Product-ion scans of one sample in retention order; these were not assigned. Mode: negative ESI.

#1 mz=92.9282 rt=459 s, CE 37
# mass|Int.
53.520|539
72.297|571
72.725|642
72.729|999

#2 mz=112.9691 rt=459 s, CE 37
# mass|Int.
68.996|471
69.933|255
84.991|999
107.678|258

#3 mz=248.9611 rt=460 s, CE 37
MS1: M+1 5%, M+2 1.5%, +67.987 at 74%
# mass|Int.
106.016|73
112.986|824
113.989|999
127.995|65
135.169|61
161.193|64

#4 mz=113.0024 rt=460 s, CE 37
# mass|Int.
52.306|239
68.003|241
68.996|558
81.815|245
84.991|999

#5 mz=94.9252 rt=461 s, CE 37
# mass|Int.
54.695|161
55.736|158
64.966|155
71.260|999
81.563|151
81.650|202

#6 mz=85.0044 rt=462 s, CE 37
# mass|Int.
52.007|79
65.040|79
70.469|708
70.473|393
85.005|999

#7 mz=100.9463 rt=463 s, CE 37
# mass|Int.
72.006|20
74.093|11
82.059|10
84.951|46
100.946|999

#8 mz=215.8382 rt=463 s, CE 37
# mass|Int.
60.894|15
126.905|523
215.838|999

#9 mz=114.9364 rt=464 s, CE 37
# mass|Int.
50.082|29
58.810|31
61.144|30
79.529|36
89.110|28
108.599|33
110.953|33
114.937|999

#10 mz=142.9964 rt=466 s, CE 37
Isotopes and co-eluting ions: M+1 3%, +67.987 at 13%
# mass|Int.
69.337|111
71.596|613
75.009|999
83.647|105
103.446|121
112.414|110

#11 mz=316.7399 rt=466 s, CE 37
# mass|Int.
112.986|999
180.974|52
316.740|44

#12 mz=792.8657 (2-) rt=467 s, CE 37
# mass|Int.
77.338|13
91.989|14
112.986|999
180.973|147
248.961|632
316.949|475
363.917|13
384.936|212
440.720|14
452.926|116
481.694|14
608.262|14
1016.999|18
1024.058|15

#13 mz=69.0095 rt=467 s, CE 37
# mass|Int.
52.134|473
52.721|533
64.362|492
66.184|435
69.009|999

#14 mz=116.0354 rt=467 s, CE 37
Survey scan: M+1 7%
# mass|Int.
51.555|661
85.643|697
89.015|999
112.120|767

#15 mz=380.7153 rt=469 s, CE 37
# mass|Int.
70.633|13
126.905|999
380.716|114

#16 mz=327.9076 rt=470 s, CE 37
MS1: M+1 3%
# mass|Int.
72.415|15
126.905|999

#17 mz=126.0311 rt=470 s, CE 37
# mass|Int.
52.167|470
73.820|417
126.031|999

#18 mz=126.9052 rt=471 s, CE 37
# mass|Int.
126.905|999

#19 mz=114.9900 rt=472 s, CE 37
# mass|Int.
61.889|500
72.142|999
87.550|503
103.191|512

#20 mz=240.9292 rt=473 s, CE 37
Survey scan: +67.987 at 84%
# mass|Int.
72.167|57
73.932|69
78.086|61
79.652|56
104.954|999
136.417|64
173.628|69
179.489|67
207.629|82
215.353|56

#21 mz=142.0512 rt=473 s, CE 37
# mass|Int.
61.294|783
61.441|868
74.142|999

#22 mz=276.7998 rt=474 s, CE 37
# mass|Int.
56.001|16
69.004|14
126.905|999
212.939|17
276.800|773

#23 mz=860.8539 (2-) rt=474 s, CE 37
# mass|Int.
63.147|30
71.308|97
71.312|63
112.986|999
180.974|168
248.961|611
316.949|581
384.937|240
452.925|119
513.405|36
520.917|38
960.759|32
1270.695|36
1567.999|34

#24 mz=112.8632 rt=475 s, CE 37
# mass|Int.
51.931|188
70.057|215
80.081|214
84.991|999

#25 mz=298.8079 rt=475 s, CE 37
# mass|Int.
79.150|180
85.023|195
94.925|837
98.620|190
121.369|181
126.905|999
134.431|197
159.562|212

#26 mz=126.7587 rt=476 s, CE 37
# mass|Int.
126.905|999
127.049|6

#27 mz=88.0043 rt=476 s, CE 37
# mass|Int.
71.916|999

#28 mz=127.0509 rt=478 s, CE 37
# mass|Int.
126.905|999
127.052|6

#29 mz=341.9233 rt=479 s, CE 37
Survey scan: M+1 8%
# mass|Int.
51.748|24
72.614|41
93.211|32
126.905|999
209.766|29
288.283|33

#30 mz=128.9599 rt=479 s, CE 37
# mass|Int.
53.667|842
75.831|999
121.802|965

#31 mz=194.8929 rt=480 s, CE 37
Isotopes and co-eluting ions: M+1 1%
# mass|Int.
70.636|34
126.905|999
194.893|38

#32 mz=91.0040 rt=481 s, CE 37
# mass|Int.
52.023|792
85.118|999
89.113|766

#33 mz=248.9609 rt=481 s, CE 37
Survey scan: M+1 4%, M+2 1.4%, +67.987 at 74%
# mass|Int.
98.949|20
112.986|999
180.974|17

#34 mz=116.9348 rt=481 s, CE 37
# mass|Int.
73.030|497
116.935|999

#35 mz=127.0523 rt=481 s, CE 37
# mass|Int.
126.905|999
127.048|7

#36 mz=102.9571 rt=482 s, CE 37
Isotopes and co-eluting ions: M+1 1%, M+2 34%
# mass|Int.
59.014|999
72.698|95
72.794|71
100.263|80

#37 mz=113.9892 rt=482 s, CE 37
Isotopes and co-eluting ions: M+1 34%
# mass|Int.
50.364|787
51.126|944
51.863|800
52.424|721
58.743|851
59.136|999

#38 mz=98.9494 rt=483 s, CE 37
# mass|Int.
70.531|28
82.954|52
98.949|999

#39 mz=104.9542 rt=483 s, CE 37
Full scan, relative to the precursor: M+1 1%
# mass|Int.
50.470|977
89.073|999

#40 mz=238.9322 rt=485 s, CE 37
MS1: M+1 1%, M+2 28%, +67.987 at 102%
# mass|Int.
56.413|23
71.694|102
102.957|999
112.986|51
126.172|21
192.587|29
217.609|26

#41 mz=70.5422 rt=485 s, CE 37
# mass|Int.
52.375|999
66.294|753

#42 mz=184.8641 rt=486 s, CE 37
# mass|Int.
80.078|33
126.905|999
130.165|37
184.864|304

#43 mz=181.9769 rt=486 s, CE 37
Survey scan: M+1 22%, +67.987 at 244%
# mass|Int.
112.986|457
113.989|999
160.999|465
175.827|478

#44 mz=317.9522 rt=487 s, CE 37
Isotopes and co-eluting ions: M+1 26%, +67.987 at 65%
# mass|Int.
58.125|58
59.204|63
63.451|66
67.243|64
67.302|70
70.470|832
79.331|64
85.404|64
97.183|73
97.383|200
110.452|61
112.986|999
113.989|696

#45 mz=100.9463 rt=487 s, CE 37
# mass|Int.
84.952|40
100.946|999

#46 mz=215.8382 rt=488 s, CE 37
# mass|Int.
126.905|536
189.957|20
215.838|999

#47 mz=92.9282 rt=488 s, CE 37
# mass|Int.
52.339|821
59.543|719
72.268|816
72.417|862
72.421|999
86.364|736
88.658|706

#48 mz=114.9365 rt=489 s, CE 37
# mass|Int.
70.401|21
97.382|60
111.516|24
114.936|999

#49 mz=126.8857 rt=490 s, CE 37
# mass|Int.
126.905|999

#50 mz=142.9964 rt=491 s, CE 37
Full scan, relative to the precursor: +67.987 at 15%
# mass|Int.
52.919|101
65.110|67
68.771|81
71.270|465
75.009|999

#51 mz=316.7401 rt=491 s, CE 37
# mass|Int.
112.986|999
126.905|33
180.974|51
316.741|146

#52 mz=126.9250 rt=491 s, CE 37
# mass|Int.
126.905|999

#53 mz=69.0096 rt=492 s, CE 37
# mass|Int.
56.054|232
57.897|237
61.048|245
69.010|999

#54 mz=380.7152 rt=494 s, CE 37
# mass|Int.
126.905|999
380.715|123

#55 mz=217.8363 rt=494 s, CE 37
# mass|Int.
67.939|41
126.905|677
167.082|49
217.837|999

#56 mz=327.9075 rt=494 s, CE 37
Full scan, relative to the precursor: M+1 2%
# mass|Int.
126.905|999

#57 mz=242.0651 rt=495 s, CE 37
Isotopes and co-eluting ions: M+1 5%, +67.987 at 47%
# mass|Int.
102.056|999
170.043|170
174.078|364
202.237|93

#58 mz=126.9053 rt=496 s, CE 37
# mass|Int.
126.905|999
127.049|6

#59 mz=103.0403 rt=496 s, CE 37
# mass|Int.
59.014|999
59.333|49
62.330|53
72.355|79
95.520|56
95.792|51
99.907|45
103.040|50

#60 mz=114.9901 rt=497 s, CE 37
# mass|Int.
52.517|187
55.721|190
59.423|186
67.237|213
71.119|999
91.172|173
97.382|225
104.976|236

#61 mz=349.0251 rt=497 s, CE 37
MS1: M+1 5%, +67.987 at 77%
# mass|Int.
112.986|95
127.052|136
145.062|999
213.051|415

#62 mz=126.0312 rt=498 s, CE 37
# mass|Int.
92.501|999

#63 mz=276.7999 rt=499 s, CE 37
# mass|Int.
71.019|20
126.905|999
276.800|639

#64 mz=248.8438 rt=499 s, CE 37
# mass|Int.
98.949|69
112.986|999
248.845|13

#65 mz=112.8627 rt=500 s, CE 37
# mass|Int.
52.614|154
61.305|170
68.996|999
72.053|157
72.431|255
78.757|163
83.837|176
84.991|305

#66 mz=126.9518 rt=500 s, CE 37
# mass|Int.
126.905|999

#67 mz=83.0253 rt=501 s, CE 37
# mass|Int.
58.057|59
58.581|59
68.871|56
72.426|109
83.025|999

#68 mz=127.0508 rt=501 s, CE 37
# mass|Int.
126.905|999
127.050|9

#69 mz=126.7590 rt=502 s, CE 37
# mass|Int.
126.905|999

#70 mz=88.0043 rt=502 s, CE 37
# mass|Int.
50.935|930
66.031|957
74.848|999

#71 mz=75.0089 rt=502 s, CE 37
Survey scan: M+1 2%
# mass|Int.
70.805|53
72.993|76
75.009|999

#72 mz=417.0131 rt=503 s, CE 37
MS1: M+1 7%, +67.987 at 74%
# mass|Int.
112.986|999
145.063|704
213.050|990
235.031|88
303.020|122

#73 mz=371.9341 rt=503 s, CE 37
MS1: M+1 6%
# mass|Int.
126.905|999

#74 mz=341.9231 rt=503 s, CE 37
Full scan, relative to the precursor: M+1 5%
# mass|Int.
50.132|32
59.464|29
61.629|31
68.226|32
71.306|186
85.545|37
103.276|32
105.353|34
126.905|999
134.586|31
135.563|32
137.315|32
188.093|33
297.790|35

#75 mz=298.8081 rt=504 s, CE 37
# mass|Int.
75.933|404
126.905|999
248.105|399

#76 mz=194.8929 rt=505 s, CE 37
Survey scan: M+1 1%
# mass|Int.
126.905|999
194.893|37

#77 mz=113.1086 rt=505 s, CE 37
# mass|Int.
52.212|163
67.583|139
68.996|999
72.172|204
72.175|237
76.549|159
84.991|644
110.193|171
110.809|144

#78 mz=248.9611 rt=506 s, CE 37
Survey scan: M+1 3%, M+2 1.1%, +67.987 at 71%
# mass|Int.
98.949|140
112.986|999

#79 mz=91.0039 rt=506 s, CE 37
# mass|Int.
67.868|977
81.815|999

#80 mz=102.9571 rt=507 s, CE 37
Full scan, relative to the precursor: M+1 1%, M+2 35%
# mass|Int.
50.045|51
59.014|999
74.962|67

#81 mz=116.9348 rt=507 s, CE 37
# mass|Int.
60.955|34
73.030|381
116.935|999

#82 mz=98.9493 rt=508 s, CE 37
# mass|Int.
82.954|43
98.949|999

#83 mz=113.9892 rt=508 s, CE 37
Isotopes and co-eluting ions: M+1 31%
# mass|Int.
52.198|222
58.430|193
64.166|197
65.282|180
70.996|999
77.838|172
106.089|173
106.181|176

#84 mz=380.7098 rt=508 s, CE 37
# mass|Int.
126.905|999

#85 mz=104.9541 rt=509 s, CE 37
# mass|Int.
55.447|78
58.884|80
59.460|87
59.715|91
69.337|88
70.532|999
71.767|92
74.557|76
80.116|104
81.465|82
84.725|89
97.382|247

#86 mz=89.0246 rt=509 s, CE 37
# mass|Int.
64.983|412
65.611|408
69.687|387
89.025|999

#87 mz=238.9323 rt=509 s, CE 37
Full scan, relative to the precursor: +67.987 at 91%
# mass|Int.
55.200|53
64.206|46
70.707|368
102.957|999
103.706|44
112.986|66
146.426|54
188.343|49
188.380|51

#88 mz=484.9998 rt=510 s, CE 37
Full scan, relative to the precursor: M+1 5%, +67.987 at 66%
# mass|Int.
95.009|65
112.986|999
114.070|65
145.062|558
152.918|74
180.974|89
213.050|824
235.032|116
281.037|74
303.020|128

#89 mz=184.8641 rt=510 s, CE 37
# mass|Int.
51.122|39
56.137|32
57.500|35
57.718|35
63.241|46
71.694|83
88.636|36
90.762|40
125.889|38
126.905|999
184.864|496

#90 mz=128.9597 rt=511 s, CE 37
# mass|Int.
53.561|405
72.023|999
89.980|412
121.381|399
124.057|419
125.322|401

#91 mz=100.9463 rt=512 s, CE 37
# mass|Int.
57.034|6
70.998|29
84.951|47
100.946|999

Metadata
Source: Mus musculus
Acquired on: Thermo Q Exactive Plus Orbitrap
Study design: Primary hepatocytes from GLS2 knockout and wild-type mice were compared after a glutamine-free period and 60 min of glutamine resupply. The aim was to find metabolite features altered by GLS2 loss and to test a retention time prediction model for identifying them.
Genotype: wild type
Treatment: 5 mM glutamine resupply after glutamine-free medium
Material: primary hepatocytes
Time: 60 min after glutamine
Sample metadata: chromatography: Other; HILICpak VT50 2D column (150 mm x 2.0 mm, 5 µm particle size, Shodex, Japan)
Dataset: GLS2KO vs WT mouse hepatocytes
